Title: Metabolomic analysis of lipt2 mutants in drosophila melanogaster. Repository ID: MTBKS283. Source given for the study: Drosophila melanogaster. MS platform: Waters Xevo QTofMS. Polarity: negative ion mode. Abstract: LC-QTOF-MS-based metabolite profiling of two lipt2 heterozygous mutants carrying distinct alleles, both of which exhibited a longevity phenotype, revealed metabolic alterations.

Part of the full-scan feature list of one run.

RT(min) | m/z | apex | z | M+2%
1.07 | 167.020 | 1.6e2 | - | -
1.07 | 132.947 | 1.2e2 | - | -
1.07 | 134.943 | 3.4e1 | - | -
1.08 | 70.947 | 6.1e1 | - | -
1.08 | 72.944 | 4.6e1 | - | -
1.10 | 200.101 | 3.1e1 | - | -
1.15 | 259.022 | 2.0e2 | 1 | -
1.15 | 357.000 | 3.5e1 | - | -
1.16 | 455.073 | 2.6e1 | - | -
1.16 | 270.985 | 2.3e1 | - | -
1.16 | 253.011 | 1.6e1 | - | -
1.17 | 99.009 | 1.1e2 | - | -
1.17 | 112.988 | 4.2e1 | - | -
1.17 | 175.025 | 2.5e1 | - | -
1.19 | 226.996 | 5.5e2 | 1 | 41
1.19 | 111.006 | 2.9e1 | - | -
1.20 | 173.008 | 1.4e2 | 1 | -
1.20 | 191.020 | 8.5e1 | - | -
1.20 | 208.988 | 5.4e1 | - | -
1.20 | 200.097 | 3.5e1 | - | -
1.20 | 210.983 | 2.8e1 | - | -
1.20 | 202.093 | 2.1e1 | - | -
1.21 | 142.998 | 2.9e1 | - | -
1.21 | 111.010 | 2.7e1 | - | -
1.23 | 445.052 | 5.0e1 | - | -
1.23 | 230.004 | 2.2e1 | - | -
1.26 | 260.025 | 1.6e1 | - | -
1.27 | 267.075 | 6.1e1 | - | -
1.27 | 119.035 | 2.6e1 | - | -
1.27 | 302.054 | 1.7e1 | - | -
1.28 | 78.920 | 4.9e1 | - | -
1.28 | 80.973 | 2.2e1 | - | -
1.28 | 114.897 | 1.7e1 | - | -
1.29 | 80.920 | 6.3e1 | - | -
1.29 | 289.992 | 5.8e1 | - | -
1.29 | 291.993 | 4.8e1 | - | -
1.29 | 160.844 | 3.9e1 | - | -
1.29 | 116.893 | 2.5e1 | - | -
1.30 | 171.006 | 5.4e2 | - | -
1.30 | 103.004 | 5.4e1 | - | -
1.30 | 343.017 | 4.3e1 | - | -
1.30 | 365.048 | 3.0e1 | - | -
1.32 | 193.034 | 3.1e2 | 1 | -
1.32 | 78.960 | 3.5e1 | - | -
1.34 | 141.016 | 1.1e2 | - | -
1.34 | 217.003 | 6.2e1 | - | -
1.34 | 127.003 | 2.5e1 | - | -
1.35 | 253.069 | 1.9e1 | - | -
1.36 | 152.999 | 2.0e1 | - | -
1.37 | 127.000 | 3.5e1 | - | -
1.41 | 202.990 | 2.4e1 | - | -
1.42 | 89.025 | 9.6e1 | - | -
1.46 | 184.000 | 2.2e1 | - | -
1.47 | 156.992 | 5.0e1 | - | -
1.47 | 112.987 | 1.6e1 | - | -
1.57 | 118.919 | 6.8e1 | - | -
1.58 | 174.099 | 5.9e2 | - | -
1.58 | 164.071 | 8.0e1 | - | -
1.58 | 156.074 | 1.7e1 | - | -
1.59 | 168.991 | 2.9e1 | - | -
1.62 | 96.971 | 4.8e1 | - | -
1.64 | 142.977 | 1.5e1 | - | -
1.65 | 202.991 | 2.7e1 | - | -
1.65 | 199.037 | 2.0e1 | - | -
1.71 | 240.970 | 1.7e1 | - | -
1.75 | 202.987 | 3.1e1 | - | -
1.78 | 128.034 | 6.8e1 | - | -
1.79 | 119.034 | 2.5e1 | - | -
1.85 | 118.920 | 2.0e1 | - | -
1.89 | 156.990 | 5.1e1 | - | -
1.89 | 112.985 | 2.5e1 | - | -
1.91 | 119.038 | 2.4e1 | - | -
1.99 | 217.004 | 8.0e1 | - | -
2.20 | 112.986 | 2.2e1 | - | -
2.31 | 156.992 | 5.4e1 | - | -
2.36 | 87.008 | 4.6e1 | - | -
2.40 | 306.078 | 1.3e2 | 1 | -
2.55 | 119.035 | 2.5e1 | - | -
2.57 | 156.990 | 4.3e1 | - | -
2.57 | 202.988 | 2.8e1 | - | -
2.76 | 118.921 | 1.8e1 | - | -
2.80 | 147.066 | 4.5e2 | 1 | -
2.89 | 203.082 | 1.7e1 | - | -
2.92 | 142.975 | 1.8e1 | - | -
2.97 | 217.006 | 8.1e1 | - | -
3.02 | 202.987 | 3.5e1 | - | -
3.07 | 421.080 | 1.9e1 | - | -
3.08 | 217.002 | 8.9e1 | - | -
3.12 | 142.974 | 1.8e1 | - | -
3.16 | 112.985 | 2.4e1 | - | -
3.29 | 202.990 | 3.3e1 | - | -
3.37 | 236.081 | 2.8e1 | - | -
3.38 | 119.035 | 3.5e1 | - | -
3.39 | 234.063 | 9.9e1 | - | -
3.43 | 73.030 | 6.7e1 | - | -
3.43 | 99.008 | 2.0e1 | - | -
3.44 | 117.019 | 5.3e2 | 1 | -
3.60 | 220.084 | 1.5e2 | 1 | -
3.62 | 265.070 | 1.7e1 | - | -
3.68 | 137.025 | 3.5e1 | - | -
